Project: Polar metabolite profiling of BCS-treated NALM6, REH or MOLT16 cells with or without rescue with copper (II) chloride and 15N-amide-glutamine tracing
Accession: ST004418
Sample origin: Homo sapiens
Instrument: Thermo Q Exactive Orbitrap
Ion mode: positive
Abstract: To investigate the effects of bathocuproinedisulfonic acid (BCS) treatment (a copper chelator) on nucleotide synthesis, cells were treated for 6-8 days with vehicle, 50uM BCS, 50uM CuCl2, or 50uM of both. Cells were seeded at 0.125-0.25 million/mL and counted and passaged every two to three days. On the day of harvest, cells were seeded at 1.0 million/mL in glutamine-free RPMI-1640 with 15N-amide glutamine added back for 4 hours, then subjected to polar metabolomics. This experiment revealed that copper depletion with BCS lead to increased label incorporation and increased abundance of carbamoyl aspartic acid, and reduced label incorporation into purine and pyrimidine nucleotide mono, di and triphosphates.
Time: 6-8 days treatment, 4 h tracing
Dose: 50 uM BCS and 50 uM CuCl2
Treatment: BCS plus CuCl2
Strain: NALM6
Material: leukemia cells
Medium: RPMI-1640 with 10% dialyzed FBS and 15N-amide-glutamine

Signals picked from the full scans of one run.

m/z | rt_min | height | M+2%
209.140 | 6.17 | 8.8e4 | -
299.122 | 6.17 | 8.1e4 | -
191.129 | 6.22 | 8.6e4 | -
119.082 | 6.24 | 4.7e5 | -
100.063 | 6.24 | 4.4e5 | -
146.060 | 6.24 | 1.1e5 | -
256.056 | 6.27 | 3.7e5 | -
100.051 | 6.27 | 3.0e5 | -
217.045 | 6.27 | 2.4e5 | -
199.119 | 6.27 | 1.7e5 | -
107.060 | 6.27 | 9.4e4 | -
283.037 | 6.34 | 2.9e5 | -
276.070 | 6.34 | 1.4e5 | -
663.451 | 6.34 | 1.2e5 | -
118.065 | 6.34 | 1.1e5 | -
762.586 | 6.34 | 9.5e4 | -
319.019 | 6.37 | 8.4e5 | -
113.023 | 6.37 | 5.4e5 | -
434.934 | 6.37 | 5.2e5 | -
319.064 | 6.37 | 5.1e5 | -
516.038 | 6.37 | 4.2e5 | -
217.082 | 6.37 | 4.0e5 | -
174.040 | 6.37 | 3.4e5 | -
233.076 | 6.37 | 3.2e5 | -
335.014 | 6.37 | 3.0e5 | -
142.050 | 6.37 | 2.5e5 | -
556.030 | 6.37 | 2.4e5 | -
137.045 | 6.37 | 2.1e5 | -
140.045 | 6.37 | 2.0e5 | -
317.096 | 6.37 | 2.0e5 | -
548.011 | 6.37 | 1.8e5 | -
491.983 | 6.37 | 1.7e5 | -
339.025 | 6.37 | 1.6e5 | -
544.034 | 6.37 | 1.3e5 | -
220.082 | 6.37 | 1.2e5 | -
90.547 | 6.37 | 1.2e5 | -
830.904 | 6.37 | 1.0e5 | -
199.072 | 6.37 | 1.0e5 | -
436.931 | 6.37 | 1.0e5 | -
680.474 | 6.37 | 9.9e4 | -
439.062 | 6.37 | 7.5e4 | -
198.186 | 6.37 | 7.3e4 | -
158.068 | 6.39 | 6.0e5 | -
155.069 | 6.39 | 5.6e5 | -
215.066 | 6.39 | 4.4e5 | -
239.066 | 6.39 | 3.1e5 | -
123.055 | 6.39 | 2.8e5 | -
189.087 | 6.39 | 2.5e5 | -
239.139 | 6.39 | 2.3e5 | -
262.091 | 6.39 | 2.0e5 | -
275.123 | 6.39 | 1.5e5 | -
230.102 | 6.39 | 1.4e5 | -
134.118 | 6.39 | 1.1e5 | -
320.077 | 6.39 | 9.6e4 | -
353.004 | 6.39 | 9.3e4 | -
109.063 | 6.42 | 7.7e5 | -
175.098 | 6.42 | 4.4e5 | -
104.053 | 6.42 | 3.7e5 | -
156.067 | 6.42 | 1.8e5 | -
166.061 | 6.42 | 1.2e5 | -
259.129 | 6.42 | 1.1e5 | -
214.109 | 6.42 | 1.0e5 | -
168.069 | 6.42 | 8.9e4 | -
258.079 | 6.42 | 8.8e4 | -
237.109 | 6.42 | 8.1e4 | -
209.140 | 6.42 | 8.0e4 | -
138.086 | 6.42 | 7.9e4 | -
110.071 | 6.47 | 7.9e5 | -
117.066 | 6.47 | 4.4e5 | -
99.055 | 6.47 | 4.4e5 | -
130.098 | 6.47 | 4.0e5 | -
115.087 | 6.47 | 4.0e5 | -
84.056 | 6.47 | 1.7e5 | -
102.091 | 6.47 | 1.1e5 | -
782.563 | 6.47 | 1.0e5 | -
212.103 | 6.47 | 9.6e4 | -
133.061 | 6.47 | 9.6e4 | -
188.103 | 6.47 | 8.3e4 | -
171.124 | 6.47 | 7.7e4 | -
154.098 | 6.49 | 9.2e5 | -
131.082 | 6.49 | 8.2e5 | -
126.066 | 6.49 | 8.0e5 | -
125.071 | 6.49 | 6.8e5 | -
160.061 | 6.49 | 6.4e5 | -
155.093 | 6.49 | 6.2e5 | -
138.066 | 6.49 | 6.0e5 | -
152.082 | 6.49 | 5.9e5 | -
143.082 | 6.49 | 5.9e5 | -
169.109 | 6.49 | 5.8e5 | -
170.093 | 6.49 | 5.3e5 | -
127.087 | 6.49 | 5.1e5 | -
123.067 | 6.49 | 5.0e5 | -
150.103 | 6.49 | 4.7e5 | -
103.058 | 6.49 | 4.6e5 | -
156.076 | 6.49 | 4.6e5 | -
193.109 | 6.49 | 4.5e5 | -
168.113 | 6.49 | 4.3e5 | -
165.077 | 6.49 | 4.3e5 | -
181.109 | 6.49 | 4.2e5 | -
410.072 | 6.49 | 3.7e5 | -
